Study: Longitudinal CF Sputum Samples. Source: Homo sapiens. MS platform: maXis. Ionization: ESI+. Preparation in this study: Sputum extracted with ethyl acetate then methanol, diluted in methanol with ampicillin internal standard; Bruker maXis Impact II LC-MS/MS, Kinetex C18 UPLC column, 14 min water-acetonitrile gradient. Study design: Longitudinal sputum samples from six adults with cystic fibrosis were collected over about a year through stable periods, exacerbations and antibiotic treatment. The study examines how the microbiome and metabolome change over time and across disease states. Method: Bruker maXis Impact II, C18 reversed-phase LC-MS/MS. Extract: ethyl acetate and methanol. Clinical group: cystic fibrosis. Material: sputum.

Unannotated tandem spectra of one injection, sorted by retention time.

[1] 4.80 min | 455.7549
above 10% of base peak: 140.0696, 169.1360, 197.1295, 226.1121, 229.1527, 230.1572, 231.1108, 373.1506
below 10%: 115.0835, 237.1237, 259.1082, 263.1164, 269.1309, 282.1753, 288.1346, 292.9854, 316.1364, 353.0398, 397.1958, 402.1837, 424.2534, 436.1603

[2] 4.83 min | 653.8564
above 10% of base peak: 212.1006, 229.1545, 243.1341, 246.0913, 325.1834, 341.2154, 345.1611, 359.1729, 360.1657, 440.2807, 442.2668, 443.2644, 455.2321, 458.2381, 472.2584, 473.2664, 509.2654, 543.3330, 554.2988, 571.3272, 572.3234, 622.3451

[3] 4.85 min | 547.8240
above 10% of base peak: 173.1281, 183.1481, 201.1231, 229.1528, 230.1555
below 10%: 177.1103, 215.1402, 226.1180, 231.1581, 268.1631, 354.2044, 355.2120, 393.2482, 399.2220, 439.3048, 440.2104, 452.2773, 486.2623, 498.3002, 520.2805, 529.1638, 539.7825

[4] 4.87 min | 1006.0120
above 10% of base peak: 943.9972, 1006.0076
below 10%: 175.0348, 408.2192, 527.2560, 532.2303, 690.3331, 725.0910, 762.7315, 775.3897, 821.4554, 822.9127, 850.4222, 912.3839, 921.6235, 922.0157, 923.9459, 945.0103, 988.4421, 997.1403, 1001.5345, 1003.8328

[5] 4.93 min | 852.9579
above 10% of base peak: 136.0756, 187.1058, 229.1186, 229.1514, 253.1064, 328.2031, 624.3083, 680.3559, 733.3581, 736.9079, 737.4020, 767.7496, 794.4258, 808.0013, 850.0432, 851.0403, 852.9537
below 10%: 346.1944, 420.7822, 568.3007, 757.4572, 849.7861

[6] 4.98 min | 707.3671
above 10% of base peak: 120.0852, 229.1544, 230.1626, 243.1348, 246.0913, 261.1446, 345.1600, 704.3642
below 10%: 218.0902, 231.1586, 244.1375, 301.1920, 313.1291, 316.0970, 349.1492, 356.2062, 460.2696, 522.3037, 574.3411, 648.5540, 703.4044, 704.0256

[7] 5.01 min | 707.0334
above 10% of base peak: 120.0796, 157.1362, 174.0881, 184.0729, 202.0827, 229.1534, 230.1551, 243.1372, 302.1482, 303.1405, 331.1337, 345.1583, 349.1459, 374.2226, 431.1973, 523.3057, 660.3503, 703.3693, 703.7019, 704.0307, 704.3613, 704.6780

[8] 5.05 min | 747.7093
above 10% of base peak: 86.0951, 104.0575, 201.1216, 229.0642, 246.0890, 247.0965, 248.0820, 277.1585, 333.1264, 435.1709, 463.1660, 476.2159, 551.2606, 605.5502, 680.6767, 711.7446, 716.9011, 719.3992, 720.3724, 741.3759, 742.6951, 747.7087

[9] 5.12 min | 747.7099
above 10% of base peak: 104.0532, 246.0898, 333.1185, 435.1774, 462.1787, 463.1843, 703.3751, 741.7064, 742.0411, 747.7045
below 10%: 120.0791, 184.0717, 201.0726, 202.0765, 229.0623, 235.1056, 247.0939, 315.1121, 436.1636, 480.2012, 562.2263, 660.3533

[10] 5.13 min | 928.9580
above 10% of base peak: 373.1931, 928.9554
below 10%: 251.1214, 280.9185, 328.1758, 345.1924, 404.9253, 417.2393, 494.1837, 539.2252, 564.2951, 597.4015, 627.4438, 743.3712, 743.8692, 748.0491, 781.0486, 848.4132, 897.1776, 906.4833, 919.3288, 925.9665

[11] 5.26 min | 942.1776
above 10% of base peak: 164.0126, 201.0884, 204.0969, 260.1640, 279.1741, 283.1285, 288.2058, 295.1297, 371.2287, 373.2377, 401.2065, 423.3073, 427.7459, 450.2376, 805.1510, 831.9556, 866.4547, 882.0103, 899.7479, 935.1711, 939.5165, 940.5180

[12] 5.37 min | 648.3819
above 10% of base peak: 217.1362, 229.1531, 230.1587, 357.1783, 598.3566
below 10%: 86.0948, 120.0811, 187.1098, 231.0984, 231.1544, 288.1718, 315.1699, 400.2535, 428.2512, 429.2481, 440.2603, 467.2610, 470.2578, 485.2689, 570.3622, 576.3024, 640.3678

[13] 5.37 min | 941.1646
above 10% of base peak: 204.0972, 215.1586, 253.1115, 272.3106, 309.1630, 317.1801, 593.3297, 605.3066, 706.9122, 752.3470, 835.7794, 836.4199, 840.9826, 857.0284, 868.4909, 890.4462, 935.4850, 937.4396, 938.4014, 938.9894, 939.1130, 939.2358

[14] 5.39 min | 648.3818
above 10% of base peak: 229.1528, 428.2447, 598.3519
below 10%: 136.0710, 200.1350, 215.1379, 217.1389, 230.1557, 243.1352, 288.1859, 315.1669, 357.1761, 400.2638, 457.2779, 467.2525, 470.2598, 485.2715, 570.3564, 585.3242, 623.3911, 640.3646, 641.3931

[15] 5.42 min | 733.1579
above 10% of base peak: 184.0716
below 10%: 129.1007, 184.1004, 187.1071, 201.1219, 311.1490, 316.1234, 341.3101, 371.1884, 440.1869, 461.6801, 538.3168, 584.0362, 613.2378, 656.8378, 658.8282, 670.5812, 677.3042, 687.7007, 706.6258, 718.3876, 722.8953

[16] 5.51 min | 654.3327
above 10% of base peak: 86.0971, 120.0815, 127.0868, 136.0745, 137.0584, 157.0593, 175.0928, 201.1255, 203.0808, 229.1146, 260.1039, 339.1446, 345.1939, 373.1856, 446.2724, 461.2441, 517.3098, 522.2938, 546.3091, 554.6204, 586.8251, 587.3234

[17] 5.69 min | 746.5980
above 10% of base peak: 184.0724, 605.5521, 606.5543
below 10%: 120.0820, 132.0792, 185.0750, 185.1268, 215.1354, 277.3199, 308.2981, 373.6511, 379.2104, 387.2881, 448.0087, 461.7766, 514.8016, 603.5307, 604.5455, 674.8758, 706.3754, 744.5965, 746.6017

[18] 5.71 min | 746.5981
above 10% of base peak: 120.0814, 184.0748, 603.5271, 605.5405, 744.6066, 746.6062
below 10%: 87.0605, 129.0539, 129.1021, 185.0748, 203.1037, 211.1035, 400.7281, 509.7446, 586.2877, 604.5413, 606.5481, 667.1871, 671.8677, 673.3058, 743.4320, 743.6557

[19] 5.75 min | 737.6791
above 10% of base peak: 184.0735, 185.0791, 491.2154, 659.3098, 660.3114, 734.5734, 735.5720
below 10%: 86.0981, 136.0726, 245.1353, 342.2068, 361.2741, 375.2578, 380.6961, 481.7604, 549.7653, 580.7606, 613.2650, 642.6430, 659.1979, 718.3914, 727.7765

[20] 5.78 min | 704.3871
above 10% of base peak: 184.0724, 339.2898, 340.2923, 364.2626
below 10%: 86.0940, 136.0751, 237.1176, 319.1454, 337.2699, 338.2747, 424.6823, 429.8289, 448.2425, 561.5119, 580.5557, 616.3876, 622.8555, 638.1624, 644.9678, 691.3896, 701.5776, 704.3891

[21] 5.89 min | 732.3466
above 10% of base peak: 184.0723, 512.2501, 659.3095
below 10%: 185.0713, 201.1191, 219.1484, 233.0970, 337.2755, 339.2849, 340.2964, 342.2089, 392.2921, 425.2118, 475.2225, 482.6999, 587.5309, 589.5524, 604.2579, 604.7797, 605.2753, 660.3138, 661.3129

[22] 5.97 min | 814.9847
above 10% of base peak: 112.0409, 120.0818, 184.0730, 185.0788, 204.0837, 255.1351, 264.2714, 274.0923, 277.1566, 292.1013, 366.1436, 437.1980, 455.1846, 613.3867, 628.5553, 629.5459, 630.5583, 630.6281, 631.6185, 738.7661, 812.5237, 812.6261

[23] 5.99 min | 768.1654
above 10% of base peak: 184.0733, 187.1382, 215.1352, 629.5573, 761.9215, 764.1583
below 10%: 120.0685, 225.1244, 257.1376, 387.2868, 414.2288, 419.2039, 454.2365, 603.6772, 628.6723, 681.6224, 710.8641, 712.2214, 713.0704, 743.1561, 751.4234, 766.5662

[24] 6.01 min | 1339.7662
above 10% of base peak: 229.1578, 366.1410, 810.6020, 972.7296, 1337.8846, 1339.7621
below 10%: 96.9231, 199.0416, 263.1510, 342.2534, 367.1571, 484.2869, 657.2400, 691.2348, 698.3941, 715.3621, 1008.4976, 1226.1777, 1240.5535, 1246.5820, 1321.8188, 1325.8906

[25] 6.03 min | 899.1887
above 10% of base peak: 229.1529, 811.4830, 868.5372
below 10%: 230.1575, 231.1599, 247.1219, 339.1492, 425.2485, 499.2799, 625.5264, 634.5983, 636.8558, 677.1712, 692.3727, 698.4188, 765.4601, 792.9338, 793.4414, 835.5112, 849.4593, 868.4948, 896.7415

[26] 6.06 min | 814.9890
above 10% of base peak: 184.0727, 274.0919, 366.1413, 437.1911, 629.5469, 630.6218
below 10%: 138.0545, 168.0599, 169.0729, 186.0741, 204.0832, 292.1023, 364.1653, 484.9459, 582.8004, 630.5431, 631.5592, 657.2286, 684.1335, 751.1075, 812.5281, 812.6180

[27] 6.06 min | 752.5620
above 10% of base peak: 129.1035, 184.0743, 185.1653, 186.0759, 264.2660, 277.1558, 279.2657, 387.2858, 389.2999, 415.2039, 437.1911, 438.1995, 609.5306
below 10%: 136.0791, 213.1595, 361.2848, 364.2651, 367.1372, 388.3082, 390.3013, 416.2314, 612.5571

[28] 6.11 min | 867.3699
above 10% of base peak: 453.1646, 454.1726, 455.1656
below 10%: 187.1437, 415.2088, 437.1921, 438.2022, 455.2375, 456.1800, 605.5458

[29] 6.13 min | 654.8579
above 10% of base peak: 120.0804, 187.0764, 187.1426, 215.1380, 242.1592, 274.0895, 276.1361, 315.1956, 319.2030, 343.1964, 347.1676, 366.1313, 409.0553, 437.1948, 438.1982, 452.2611, 485.7639, 534.7877, 575.3363, 615.8488, 628.8510, 644.8485

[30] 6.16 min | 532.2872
above 10% of base peak: 118.0870, 119.0852, 120.0878, 133.0643, 135.0792
below 10%: 91.0531, 105.0680, 107.0817, 116.0689, 123.0770, 129.0528, 134.0696, 263.1235, 390.3030, 437.1829
